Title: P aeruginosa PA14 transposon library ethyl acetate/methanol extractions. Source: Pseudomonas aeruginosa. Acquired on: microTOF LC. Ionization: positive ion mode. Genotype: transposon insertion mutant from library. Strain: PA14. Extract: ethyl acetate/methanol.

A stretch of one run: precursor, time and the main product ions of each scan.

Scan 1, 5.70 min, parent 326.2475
    146.026 ... 0.047
    154.028 ... 0.047
    156.084 ... 0.052
    159.064 ... 0.081
    160.049 ... 0.054
    162.040 ... 0.076
    168.084 ... 0.049
    170.056 ... 0.045
    172.071 ... 0.422
    173.089 ... 0.056
    174.095 ... 0.054
    180.049 ... 0.074
    184.075 ... 0.343
    185.082 ... 0.076
    186.094 ... 0.117
    190.030 ... 0.273
    198.089 ... 0.072
    200.140 ... 0.070
    219.175 ... 0.045
    225.027 ... 0.078
    231.760 ... 0.052
    241.169 ... 0.045
    249.133 ... 0.056
    268.156 ... 0.058
    273.242 ... 0.049
    274.138 ... 0.065
    292.144 ... 0.056
    326.247 ... 1.000

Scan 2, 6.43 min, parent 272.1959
    91.054 ... 0.119
    159.061 ... 0.352
    160.070 ... 0.099
    168.075 ... 0.099
    172.075 ... 0.289
    175.060 ... 0.225
    184.076 ... 0.312
    185.078 ... 0.395
    186.067 ... 0.332
    188.064 ... 0.237
    198.096 ... 0.095
    214.128 ... 0.099
    270.187 ... 0.565
    272.199 ... 1.000

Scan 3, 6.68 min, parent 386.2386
    73.067 ... 0.112
    135.116 ... 0.116
    219.203 ... 0.096
    226.223 ... 0.177
    321.312 ... 0.193
    324.327 ... 1.000
    324.783 ... 0.052
    325.336 ... 0.157
    338.332 ... 0.084
    343.251 ... 0.076
    347.301 ... 0.104
    383.190 ... 0.092
    384.364 ... 0.096

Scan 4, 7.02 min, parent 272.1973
    159.065 ... 0.403
    160.072 ... 0.163
    168.085 ... 0.101
    172.080 ... 0.330
    175.062 ... 0.469
    178.055 ... 0.108
    184.079 ... 0.250
    185.084 ... 0.295
    186.055 ... 0.222
    187.051 ... 0.135
    188.055 ... 0.101
    198.089 ... 0.076
    199.092 ... 0.094
    203.090 ... 0.073
    213.075 ... 0.069
    226.118 ... 0.097
    244.137 ... 0.087
    268.155 ... 0.090
    270.185 ... 0.854
    272.199 ... 1.000

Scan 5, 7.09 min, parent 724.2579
    226.954 ... 0.027
    241.192 ... 0.036
    244.961 ... 0.021
    279.125 ... 0.022
    333.036 ... 0.036
    359.045 ... 0.101
    399.081 ... 0.048
    415.111 ... 0.065
    416.117 ... 0.021
    433.110 ... 0.048
    611.133 ... 0.034
    627.168 ... 0.036
    667.196 ... 0.149
    668.211 ... 0.069
    669.199 ... 0.094
    683.233 ... 1.000
    684.239 ... 0.289
    685.235 ... 0.381
    686.243 ... 0.072
    687.208 ... 0.029
    701.248 ... 0.029
    721.371 ... 0.022

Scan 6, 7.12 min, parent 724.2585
    293.002 ... 0.030
    333.042 ... 0.029
    335.038 ... 0.031
    349.056 ... 0.035
    359.050 ... 0.022
    361.058 ... 0.037
    362.940 ... 0.022
    399.095 ... 0.028
    401.080 ... 0.035
    414.266 ... 0.034
    415.107 ... 0.067
    417.099 ... 0.034
    433.117 ... 0.025
    479.033 ... 0.023
    493.153 ... 0.029
    579.538 ... 0.026
    627.152 ... 0.045
    628.168 ... 0.023
    667.198 ... 0.160
    668.207 ... 0.051
    669.188 ... 0.076
    681.079 ... 0.028
    683.232 ... 1.000
    684.234 ... 0.362
    685.230 ... 0.481
    686.231 ... 0.067
    687.221 ... 0.039
    721.358 ... 0.023

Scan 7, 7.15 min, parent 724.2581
    260.172 ... 0.044
    264.089 ... 0.042
    279.116 ... 0.034
    288.199 ... 0.060
    301.168 ... 0.036
    315.210 ... 0.053
    333.035 ... 0.065
    359.042 ... 0.080
    361.051 ... 0.042
    387.093 ... 0.042
    399.077 ... 0.038
    415.106 ... 0.091
    417.109 ... 0.036
    433.122 ... 0.036
    434.136 ... 0.065
    461.026 ... 0.039
    493.168 ... 0.041
    611.145 ... 0.040
    628.154 ... 0.068
    629.165 ... 0.037
    667.191 ... 0.148
    668.204 ... 0.057
    669.200 ... 0.040
    683.233 ... 1.000
    684.236 ... 0.180
    685.230 ... 0.303
    686.219 ... 0.082
    722.376 ... 0.038

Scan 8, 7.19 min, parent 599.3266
    186.050 ... 0.009
    200.916 ... 0.009
    201.097 ... 0.009
    258.156 ... 0.014
    260.165 ... 0.086
    261.165 ... 0.037
    262.177 ... 0.007
    262.900 ... 0.007
    270.195 ... 0.007
    276.162 ... 0.007
    277.164 ... 0.007
    285.181 ... 0.008
    285.256 ... 0.008
    286.178 ... 0.022
    288.196 ... 0.028
    289.199 ... 0.011
    302.176 ... 0.010
    304.185 ... 0.007
    312.320 ... 0.008
    314.216 ... 0.014
    329.238 ... 0.011
    425.262 ... 0.008
    495.353 ... 0.009
    540.455 ... 0.007
    542.725 ... 0.008
    581.482 ... 0.009
    597.389 ... 0.007
    599.325 ... 1.000

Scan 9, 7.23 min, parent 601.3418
    260.165 ... 0.028
    261.175 ... 0.014
    270.193 ... 0.010
    309.122 ... 0.015
    599.331 ... 0.461
    601.344 ... 1.000

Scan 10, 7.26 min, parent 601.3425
    97.031 ... 0.009
    194.021 ... 0.011
    194.136 ... 0.008
    215.137 ... 0.010
    237.109 ... 0.009
    243.194 ... 0.012
    253.063 ... 0.008
    260.165 ... 0.013
    267.291 ... 0.010
    283.130 ... 0.010
    286.185 ... 0.008
    312.198 ... 0.008
    313.190 ... 0.012
    315.110 ... 0.008
    342.250 ... 0.011
    377.115 ... 0.008
    392.279 ... 0.010
    395.176 ... 0.010
    505.294 ... 0.008
    507.272 ... 0.010
    531.471 ... 0.009
    535.404 ... 0.008
    556.054 ... 0.009
    565.760 ... 0.016
    573.763 ... 0.008
    599.326 ... 0.087
    601.341 ... 1.000

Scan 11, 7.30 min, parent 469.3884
    311.289 ... 0.056
    312.300 ... 0.076
    328.332 ... 0.107
    368.349 ... 0.348
    369.361 ... 0.081
    413.382 ... 0.046
    429.334 ... 0.094
    441.397 ... 0.061
    467.566 ... 0.071
    469.385 ... 1.000

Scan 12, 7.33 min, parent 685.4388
    685.044 ... 0.006
    685.438 ... 1.000
    685.934 ... 0.005
